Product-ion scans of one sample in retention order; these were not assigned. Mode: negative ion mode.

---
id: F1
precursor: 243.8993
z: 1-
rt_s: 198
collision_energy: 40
mass_to_charge: [61.987, 99.924, 100.925, 159.893, 197.906, 200.851, 243.900]
h: [100, 6, 4, 24, 20, 9, 18]

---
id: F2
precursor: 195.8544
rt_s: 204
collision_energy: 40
mass_to_charge: [61.987, 163.889, 195.854]
h: [100, 4, 4]

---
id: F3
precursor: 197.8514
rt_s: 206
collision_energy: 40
mass_to_charge: [61.987]
h: [100]

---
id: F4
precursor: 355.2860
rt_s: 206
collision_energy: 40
mass_to_charge: [71.012, 89.023, 190.991, 283.264, 355.286]
h: [15, 78, 4, 100, 4]

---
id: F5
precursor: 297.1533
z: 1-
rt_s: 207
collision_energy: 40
mass_to_charge: [69.095, 119.049, 183.011, 184.019, 188.996, 197.027, 216.009, 228.990, 256.984, 276.990, 297.153]
h: [3, 2, 52, 3, 2, 4, 2, 2, 3, 2, 100]

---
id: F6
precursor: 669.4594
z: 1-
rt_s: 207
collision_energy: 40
mass_to_charge: [83.049, 95.049, 97.065, 111.080, 125.096, 159.065, 173.082, 187.097, 283.265, 403.200, 527.397, 598.027, 614.539, 669.460]
h: [11, 32, 74, 24, 61, 24, 9, 27, 30, 15, 13, 8, 9, 100]

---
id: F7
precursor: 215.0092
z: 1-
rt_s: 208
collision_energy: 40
mass_to_charge: [66.961, 111.033, 114.932, 116.927, 116.995, 126.999, 128.994, 144.008, 166.992, 171.019, 182.859, 194.987, 197.856, 215.010]
h: [2, 2, 2, 3, 3, 2, 2, 14, 4, 3, 31, 8, 6, 100]

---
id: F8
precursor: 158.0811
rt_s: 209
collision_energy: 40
mass_to_charge: [58.028, 98.060, 99.924, 114.091, 115.919, 116.070, 116.928, 140.071, 141.889, 158.081]
h: [23, 3, 4, 6, 100, 26, 3, 6, 5, 11]

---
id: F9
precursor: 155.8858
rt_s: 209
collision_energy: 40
mass_to_charge: [58.028, 67.887, 76.026, 84.044, 91.062, 139.891, 155.886]
h: [3, 1, 1, 4, 1, 12, 100]

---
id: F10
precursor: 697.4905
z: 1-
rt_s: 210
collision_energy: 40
mass_to_charge: [97.064, 125.096, 153.128, 187.097, 197.117, 215.129, 255.233, 337.735, 358.893, 459.259, 527.394, 697.492]
h: [6, 56, 29, 27, 31, 55, 40, 7, 8, 17, 18, 100]

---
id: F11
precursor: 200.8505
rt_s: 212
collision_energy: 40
mass_to_charge: [99.924, 158.892]
h: [100, 5]

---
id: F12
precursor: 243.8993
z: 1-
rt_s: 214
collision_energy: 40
mass_to_charge: [61.987, 99.924, 100.925, 159.893, 197.906, 200.851, 243.900]
h: [100, 9, 6, 31, 21, 18, 18]

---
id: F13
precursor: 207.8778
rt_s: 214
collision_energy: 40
mass_to_charge: [61.987, 161.885, 207.878]
h: [8, 100, 15]

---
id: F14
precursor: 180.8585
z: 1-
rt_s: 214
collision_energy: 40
mass_to_charge: [68.994, 79.956, 92.992, 94.992, 130.992, 132.989, 136.871, 136.982, 160.985, 161.001, 163.887, 164.895, 179.116, 180.858]
h: [3, 2, 11, 1, 1, 3, 4, 16, 2, 2, 14, 6, 1, 100]

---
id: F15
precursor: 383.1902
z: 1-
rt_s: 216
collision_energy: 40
mass_to_charge: [99.924, 115.919, 116.927, 383.191]
h: [58, 34, 100, 87]

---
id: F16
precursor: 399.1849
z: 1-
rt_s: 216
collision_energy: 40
mass_to_charge: [99.924, 100.932, 115.919, 116.927, 399.186]
h: [26, 5, 100, 4, 98]

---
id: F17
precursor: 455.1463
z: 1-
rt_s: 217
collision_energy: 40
mass_to_charge: [139.891, 156.894, 385.171, 423.157]
h: [3, 100, 4, 63]

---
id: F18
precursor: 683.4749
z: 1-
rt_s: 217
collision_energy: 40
mass_to_charge: [57.033, 83.049, 97.064, 111.080, 125.096, 173.081, 187.097, 247.121, 261.136, 283.264, 417.215, 513.380, 527.397, 683.476]
h: [7, 15, 12, 93, 77, 32, 32, 8, 8, 52, 16, 10, 12, 100]

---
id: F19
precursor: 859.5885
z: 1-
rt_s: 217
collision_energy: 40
mass_to_charge: [115.919, 116.927, 158.974]
h: [100, 3, 24]

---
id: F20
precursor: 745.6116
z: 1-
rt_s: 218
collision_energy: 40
mass_to_charge: [61.987, 69.070, 69.074, 76.034, 326.858, 372.307, 500.120, 503.008, 508.039, 699.606, 722.654]
h: [63, 100, 76, 34, 38, 40, 39, 40, 37, 88, 53]

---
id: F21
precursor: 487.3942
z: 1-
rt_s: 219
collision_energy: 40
mass_to_charge: [80.964, 487.392]
h: [100, 5]

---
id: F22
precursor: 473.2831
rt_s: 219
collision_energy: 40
mass_to_charge: [59.963, 70.044, 78.957, 115.919, 145.917, 182.866, 205.160, 216.190, 306.897, 411.801, 457.254, 473.283]
h: [2, 2, 3, 8, 3, 2, 18, 2, 2, 2, 11, 100]

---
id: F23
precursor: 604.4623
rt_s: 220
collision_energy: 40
mass_to_charge: [61.987, 79.956, 80.964, 141.058, 171.885, 217.879, 329.925, 333.212, 350.238, 392.248, 604.463]
h: [17, 31, 16, 6, 16, 8, 7, 9, 77, 14, 100]

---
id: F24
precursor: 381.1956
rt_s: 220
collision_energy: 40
mass_to_charge: [96.959, 97.930, 106.080, 113.925, 114.933, 121.847, 167.809, 199.796, 208.154, 300.990, 320.997, 341.004, 347.336, 381.196]
h: [20, 52, 7, 31, 100, 6, 6, 6, 6, 8, 7, 6, 9, 82]

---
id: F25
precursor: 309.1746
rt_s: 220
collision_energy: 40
mass_to_charge: [69.062, 79.956, 96.959, 99.924, 115.919, 118.923, 144.989, 200.996, 204.989, 240.990, 268.984, 288.989, 292.351, 309.177]
h: [18, 12, 80, 6, 8, 14, 5, 7, 19, 8, 11, 8, 6, 100]

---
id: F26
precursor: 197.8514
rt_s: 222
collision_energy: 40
mass_to_charge: [61.987, 197.855]
h: [100, 12]

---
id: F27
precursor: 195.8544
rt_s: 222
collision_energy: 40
mass_to_charge: [61.987, 163.889, 195.854]
h: [100, 7, 3]

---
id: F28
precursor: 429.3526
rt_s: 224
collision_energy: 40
mass_to_charge: [162.893, 328.941, 348.858, 383.348]
h: [14, 9, 9, 100]

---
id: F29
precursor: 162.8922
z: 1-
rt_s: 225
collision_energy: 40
mass_to_charge: [69.097, 69.101, 92.994, 116.920, 118.923, 118.991, 119.013, 119.049, 135.044, 142.992, 145.890, 162.893]
h: [1, 1, 6, 4, 1, 2, 1, 1, 1, 3, 7, 100]

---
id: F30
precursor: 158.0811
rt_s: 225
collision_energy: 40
mass_to_charge: [58.028, 98.060, 99.924, 114.091, 115.919, 116.070, 116.927, 140.071, 141.889, 158.081]
h: [22, 5, 4, 8, 100, 27, 4, 7, 6, 12]

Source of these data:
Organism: Mus musculus
Instrument: Thermo Q Exactive Plus Orbitrap
Study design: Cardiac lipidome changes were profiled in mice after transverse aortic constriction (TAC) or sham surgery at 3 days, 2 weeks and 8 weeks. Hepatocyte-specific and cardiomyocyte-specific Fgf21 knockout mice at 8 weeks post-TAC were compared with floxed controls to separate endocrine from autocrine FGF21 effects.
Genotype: Fgf21 floxed control (wild type)
Material: heart
Method: negative ion mode, reversed phase C18
Treatment: sham surgery (control)
Time: 8 weeks post-surgery
Title: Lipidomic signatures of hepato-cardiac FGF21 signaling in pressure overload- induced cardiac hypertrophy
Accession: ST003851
